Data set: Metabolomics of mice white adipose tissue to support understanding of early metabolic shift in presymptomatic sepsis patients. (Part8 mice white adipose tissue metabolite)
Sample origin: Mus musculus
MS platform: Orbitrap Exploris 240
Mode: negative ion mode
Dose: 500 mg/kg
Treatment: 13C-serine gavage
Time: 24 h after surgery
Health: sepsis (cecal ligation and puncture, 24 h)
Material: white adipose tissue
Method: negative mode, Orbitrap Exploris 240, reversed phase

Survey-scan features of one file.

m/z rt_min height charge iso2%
452.923 7.95 4.7e4 - -
517.987 7.96 6.6e4 - -
407.169 7.97 7.5e4 - -
430.067 7.97 6.3e4 - -
420.038 7.97 6.0e4 - -
428.070 7.98 2.2e5 - -
438.099 7.98 1.9e5 - -
239.067 7.98 1.0e5 - -
418.041 7.98 7.8e4 - -
180.067 7.98 7.4e4 - -
102.934 7.98 7.3e4 - -
406.847 7.99 7.3e4 - -
325.833 7.99 5.5e4 - -
474.781 7.99 4.4e4 - -
129.976 8.00 1.1e5 - -
435.206 8.00 8.8e4 - -
362.941 8.00 5.2e4 - -
534.781 8.00 4.9e4 - -
274.859 8.01 5.3e4 - -
239.129 8.02 2.8e5 - -
195.139 8.02 8.0e4 - -
269.131 8.02 4.8e4 - -
199.887 8.02 4.3e4 - -
331.249 8.03 2.8e5 - -
473.996 8.03 2.6e5 1 14
102.934 8.03 7.2e4 - -
446.161 8.03 5.3e4 - -
463.967 8.04 1.1e5 1 38
473.942 8.04 4.7e4 - -
464.803 8.04 4.5e4 - -
401.993 8.06 2.2e5 - -
373.953 8.06 2.1e5 - -
416.009 8.06 1.8e5 - -
243.160 8.06 1.6e5 - -
409.930 8.06 9.7e4 - -
411.927 8.06 8.5e4 - -
375.950 8.06 7.7e4 - -
401.034 8.06 7.6e4 - -
194.082 8.06 7.5e4 - -
427.991 8.06 5.9e4 - -
223.901 8.07 8.2e4 - -
435.206 8.09 6.0e4 - -
669.749 8.09 4.9e4 - -
426.829 8.09 4.6e4 - -
487.994 8.10 1.2e5 1 -
601.324 8.10 9.3e4 - -
660.168 8.10 8.3e4 - -
212.911 8.10 7.4e4 - -
125.899 8.10 6.5e4 - -
344.038 8.11 2.5e5 - -
334.010 8.11 2.5e5 - -
382.012 8.11 1.5e5 - -
362.049 8.11 1.4e5 - -
489.955 8.11 1.3e5 - -
479.926 8.11 1.2e5 - -
160.977 8.11 4.4e4 - -
174.926 8.11 4.3e4 - -
346.054 8.12 2.8e5 1 -
336.026 8.12 1.9e5 1 36
444.073 8.12 1.5e5 - -
227.165 8.12 1.5e5 - -
434.044 8.12 1.2e5 - -
367.137 8.12 8.3e4 - -
430.093 8.12 4.9e4 - -
443.949 8.13 2.5e5 - -
433.920 8.13 1.4e5 - -
435.917 8.13 7.3e4 - -
394.085 8.13 6.8e4 - -
359.032 8.13 5.8e4 - -
404.114 8.13 4.6e4 - -
411.305 8.14 2.1e5 - -
457.311 8.14 1.1e5 - -
620.764 8.14 1.0e5 - -
521.774 8.17 1.1e5 - -
219.951 8.17 7.0e4 - -
349.903 8.17 4.7e4 - -
324.835 8.17 4.3e4 - -
114.918 8.18 9.0e4 - -
187.889 8.19 5.0e4 - -
222.901 8.19 4.4e4 - -
335.862 8.20 1.3e5 - -
129.867 8.20 1.1e5 - -
310.931 8.20 9.1e4 - -
533.774 8.20 8.5e4 - -
190.888 8.20 7.6e4 - -
219.950 8.20 6.7e4 - -
446.906 8.21 6.0e4 - -
231.871 8.21 4.8e4 - -
302.874 8.21 4.3e4 - -
204.018 8.22 5.9e4 - -
295.137 8.22 4.7e4 - -
289.895 8.22 4.3e4 - -
242.082 8.23 4.9e4 - -
155.897 8.23 4.5e4 - -
194.082 8.24 3.2e5 - -
209.834 8.26 1.0e5 - -
197.902 8.26 7.0e4 - -
241.914 8.26 5.6e4 - -
523.775 8.26 5.1e4 - -
200.859 8.26 4.6e4 - -
520.269 8.28 3.3e5 - -
618.764 8.28 2.3e5 1 -
316.801 8.28 8.0e4 - -
297.827 8.28 7.5e4 - -
102.933 8.28 5.9e4 - -
191.932 8.28 5.2e4 - -
257.919 8.28 5.1e4 - -
525.989 8.29 2.4e5 1 -
170.871 8.29 2.1e5 - -
437.943 8.29 1.6e5 - -
444.022 8.29 1.6e5 - -
404.846 8.29 1.6e5 - -
502.008 8.29 1.5e5 - -
445.977 8.29 1.4e5 - -
429.048 8.29 1.4e5 - -
185.845 8.29 1.3e5 - -
521.999 8.29 1.1e5 1 -
439.940 8.29 1.1e5 - -
451.966 8.29 1.1e5 - -
474.992 8.29 1.0e5 - -
460.950 8.29 8.0e4 - -
592.837 8.29 7.8e4 - -
668.236 8.29 7.6e4 - -
491.980 8.29 7.5e4 - -
238.858 8.29 4.8e4 - -
313.079 8.29 4.3e4 - -
355.849 8.29 4.3e4 - -
608.809 8.30 1.3e5 - -
422.231 8.30 1.3e5 - -
462.805 8.30 8.9e4 - -
466.816 8.30 7.6e4 - -
754.740 8.30 7.0e4 - -
622.761 8.30 6.1e4 - -
514.893 8.30 5.3e4 - -
489.825 8.30 5.0e4 - -
260.917 8.30 4.6e4 - -
464.803 8.30 4.6e4 - -
189.858 8.31 8.5e4 - -
324.881 8.31 5.8e4 - -
257.176 8.31 5.1e4 - -
305.860 8.31 5.0e4 - -
474.835 8.32 1.3e5 - -
676.797 8.32 8.3e4 - -
688.753 8.32 6.9e4 - -
199.900 8.32 4.7e4 - -
219.950 8.33 7.8e4 - -
210.884 8.33 6.6e4 - -
173.909 8.34 1.2e5 - -
223.901 8.34 1.0e5 - -
456.862 8.35 1.4e5 - -
187.861 8.35 9.7e4 - -
393.894 8.35 4.9e4 - -
220.896 8.36 9.5e4 - -
471.837 8.36 7.9e4 - -
102.934 8.36 7.5e4 - -
589.762 8.36 5.7e4 - -
206.855 8.36 5.3e4 - -
243.890 8.37 1.9e5 - -
253.919 8.37 1.5e5 - -
312.851 8.37 8.0e4 - -
517.968 8.38 8.2e4 - -
205.014 8.38 6.8e4 - -
183.848 8.40 2.0e5 - -
339.807 8.40 6.0e4 - -
316.948 8.41 1.0e5 - -
184.890 8.41 4.8e4 - -
294.954 8.41 4.8e4 - -
738.767 8.41 4.3e4 - -
228.846 8.42 1.4e5 - -
229.874 8.42 1.0e5 - -
175.910 8.42 6.7e4 - -
437.222 8.42 5.3e4 - -
119.908 8.43 1.7e5 - -
420.841 8.43 1.2e5 - -
174.908 8.43 1.1e5 - -
209.923 8.43 7.4e4 - -
286.051 8.43 7.4e4 - -
102.934 8.43 7.1e4 - -
194.924 8.43 6.5e4 - -
184.856 8.43 4.9e4 - -
269.877 8.43 4.7e4 - -
328.213 8.44 1.7e5 - -
378.918 8.44 1.0e5 - -
396.891 8.44 8.8e4 - -
156.895 8.44 4.5e4 - -
203.906 8.45 3.0e5 - -
193.877 8.45 2.5e5 - -
443.831 8.45 1.1e5 - -
146.966 8.45 8.2e4 - -
440.886 8.45 6.7e4 - -
476.831 8.45 5.4e4 - -
248.887 8.46 1.3e5 - -
524.849 8.46 1.2e5 - -
316.875 8.46 8.1e4 - -
524.775 8.46 4.5e4 - -
299.234 8.47 8.8e4 - -
245.887 8.47 7.4e4 - -
271.893 8.47 6.9e4 - -
228.908 8.47 5.5e4 - -
526.851 8.47 4.8e4 - -
163.847 8.48 1.1e5 - -
484.790 8.48 8.3e4 - -
151.884 8.48 8.2e4 - -
216.883 8.49 7.2e4 - -
160.893 8.49 6.4e4 - -
210.867 8.49 5.9e4 - -
146.935 8.49 5.1e4 - -
390.872 8.49 4.3e4 - -
387.287 8.50 1.7e5 - -
230.843 8.50 1.1e5 - -
371.901 8.50 9.2e4 - -
213.873 8.50 8.3e4 - -
226.966 8.50 8.2e4 - -
193.857 8.50 6.0e4 - -
203.886 8.52 2.5e5 - -
157.899 8.52 2.2e5 - -
186.904 8.52 1.4e5 - -
129.867 8.52 1.3e5 - -
214.867 8.52 1.3e5 - -
163.897 8.52 9.1e4 - -
121.905 8.52 5.4e4 - -
165.933 8.52 5.1e4 - -
333.136 8.53 2.3e5 - -
507.939 8.53 2.3e5 1 45
350.125 8.53 1.7e5 - -
401.123 8.53 1.1e5 - -
615.041 8.53 6.8e4 - -
479.066 8.53 6.1e4 - -
660.824 8.53 4.6e4 - -
547.053 8.53 4.3e4 - -
149.887 8.54 2.0e5 - -
349.836 8.54 1.7e5 - -
328.827 8.54 1.2e5 - -
162.893 8.54 9.9e4 - -
250.884 8.54 5.3e4 - -
237.931 8.54 4.5e4 - -
226.892 8.55 1.7e5 - -
216.864 8.55 9.1e4 - -
188.888 8.55 6.0e4 - -
209.919 8.55 4.7e4 - -
150.877 8.56 1.2e5 - -
247.902 8.56 8.7e4 - -
275.906 8.56 7.1e4 - -
480.811 8.56 4.3e4 - -
219.950 8.57 8.7e4 - -
302.912 8.57 5.7e4 - -
647.046 8.57 5.7e4 - -
310.857 8.57 5.6e4 - -
604.792 8.57 4.7e4 - -
318.798 8.57 4.3e4 - -
302.874 8.57 4.3e4 - -
365.140 8.58 1.5e5 1 -
123.878 8.58 9.3e4 - -
433.128 8.58 6.5e4 - -
164.836 8.58 6.4e4 - -
161.894 8.58 5.9e4 - -
141.913 8.58 4.8e4 - -
87.925 8.58 4.6e4 - -
238.875 8.59 2.9e5 - -
240.872 8.59 1.3e5 - -
223.901 8.59 9.6e4 - -
122.894 8.59 8.0e4 - -
382.131 8.59 7.2e4 - -
511.071 8.59 5.8e4 - -
443.084 8.59 5.8e4 - -
93.909 8.59 5.2e4 - -
88.933 8.59 4.9e4 - -
556.816 8.59 4.3e4 - -
101.941 8.60 2.8e5 - -
205.840 8.60 2.6e5 - -
169.925 8.60 2.6e5 - -
207.837 8.60 2.6e5 - -
123.902 8.60 2.0e5 - -
279.905 8.60 1.9e5 - -
219.863 8.60 1.5e5 - -
458.001 8.60 1.3e5 - -
238.937 8.60 1.1e5 - -
161.850 8.60 1.1e5 - -
447.972 8.60 9.8e4 - -
239.903 8.60 9.3e4 - -
233.861 8.60 8.0e4 - -
242.888 8.60 7.6e4 - -
131.951 8.60 7.5e4 - -
281.902 8.60 7.4e4 - -
180.906 8.60 7.3e4 - -
146.931 8.60 6.4e4 - -
136.902 8.60 6.1e4 - -
375.843 8.60 5.7e4 - -
83.931 8.60 5.0e4 - -
283.856 8.60 4.6e4 - -
289.934 8.62 1.9e5 - -
252.916 8.62 1.5e5 - -
91.912 8.62 1.3e5 - -
159.897 8.62 1.2e5 - -
303.913 8.62 1.1e5 - -
223.901 8.62 1.0e5 - -
226.900 8.62 7.8e4 - -
656.715 8.62 7.3e4 - -
601.762 8.62 7.1e4 - -
511.793 8.62 6.8e4 - -
488.829 8.62 6.6e4 - -
453.787 8.62 5.2e4 - -
747.692 8.62 4.9e4 - -
294.869 8.62 4.5e4 - -
320.886 8.63 2.8e5 - -
307.856 8.63 2.5e5 - -
476.776 8.63 1.7e5 - -
176.909 8.63 1.4e5 - -
133.907 8.63 1.4e5 - -
170.910 8.63 1.0e5 - -
494.790 8.63 8.7e4 - -
473.836 8.63 8.6e4 - -
233.155 8.63 8.0e4 - -
190.934 8.63 6.3e4 - -
517.968 8.63 5.9e4 - -
308.864 8.63 4.9e4 - -
724.703 8.63 4.9e4 - -
158.908 8.64 1.8e5 - -
534.805 8.64 1.6e5 - -
530.867 8.64 7.9e4 - -
536.805 8.64 6.4e4 - -
556.765 8.64 5.8e4 - -
622.707 8.64 5.7e4 - -
205.883 8.64 5.1e4 - -
593.796 8.64 5.0e4 - -
507.939 8.64 4.9e4 - -
207.931 8.64 4.4e4 - -
380.922 8.64 4.4e4 - -
100.953 8.64 4.3e4 - -
191.860 8.65 5.3e4 - -
484.834 8.65 5.2e4 - -
219.845 8.65 5.0e4 - -
548.798 8.65 4.9e4 - -
338.859 8.66 2.7e5 - -
602.793 8.66 9.7e4 - -
525.808 8.66 6.0e4 - -
524.776 8.66 4.8e4 - -
293.885 8.67 9.4e4 - -
670.780 8.67 6.9e4 - -
172.909 8.67 6.3e4 - -
207.968 8.67 4.5e4 - -
508.874 8.68 5.3e4 - -
327.831 8.68 4.7e4 - -
313.239 8.69 2.2e5 1 -
219.951 8.69 9.4e4 - -
470.838 8.69 8.0e4 - -
554.720 8.69 6.7e4 - -
478.777 8.69 6.1e4 - -
292.869 8.69 5.6e4 - -
353.849 8.69 5.2e4 - -
103.920 8.69 5.0e4 - -
465.787 8.69 4.8e4 - -
586.817 8.69 4.8e4 - -
792.690 8.70 8.8e4 - -
448.132 8.70 8.5e4 - -
458.161 8.70 8.2e4 - -
248.904 8.71 2.8e5 - -
143.935 8.71 1.6e5 - -
207.976 8.71 6.9e4 - -
212.882 8.71 4.8e4 - -
505.801 8.71 4.5e4 - -
294.880 8.71 4.4e4 - -
102.934 8.72 7.1e4 - -
295.882 8.72 4.3e4 - -
197.890 8.74 1.3e5 - -
236.929 8.74 1.0e5 - -
237.873 8.74 4.8e4 - -
388.874 8.75 1.4e5 - -
324.835 8.75 5.5e4 - -
257.920 8.75 4.7e4 - -
242.944 8.76 1.8e5 - -
271.929 8.76 7.9e4 - -
178.911 8.76 7.4e4 - -
657.749 8.76 4.4e4 - -
189.932 8.77 9.5e4 - -
85.947 8.78 2.8e5 - -
384.161 8.78 1.7e5 - -
388.155 8.78 9.1e4 - -
529.802 8.78 8.2e4 - -
412.192 8.78 7.3e4 - -
200.859 8.78 5.8e4 - -
147.947 8.78 5.1e4 - -
158.939 8.78 4.3e4 - -
559.176 8.79 2.2e5 - -
692.205 8.79 9.6e4 - -
542.247 8.79 7.3e4 - -
538.166 8.80 3.3e5 - -
91.514 8.80 2.2e5 - -
703.167 8.80 1.8e5 1 -
620.223 8.80 1.8e5 1 -
624.216 8.80 1.7e5 - -
715.201 8.80 1.3e5 1 -
229.937 8.80 1.3e5 - -
793.135 8.80 1.2e5 - -
185.947 8.80 1.2e5 - -
726.151 8.80 1.0e5 1 -
611.155 8.80 9.4e4 - -
101.981 8.80 7.7e4 - -
553.194 8.80 7.7e4 - -
935.512 8.80 7.6e4 - -
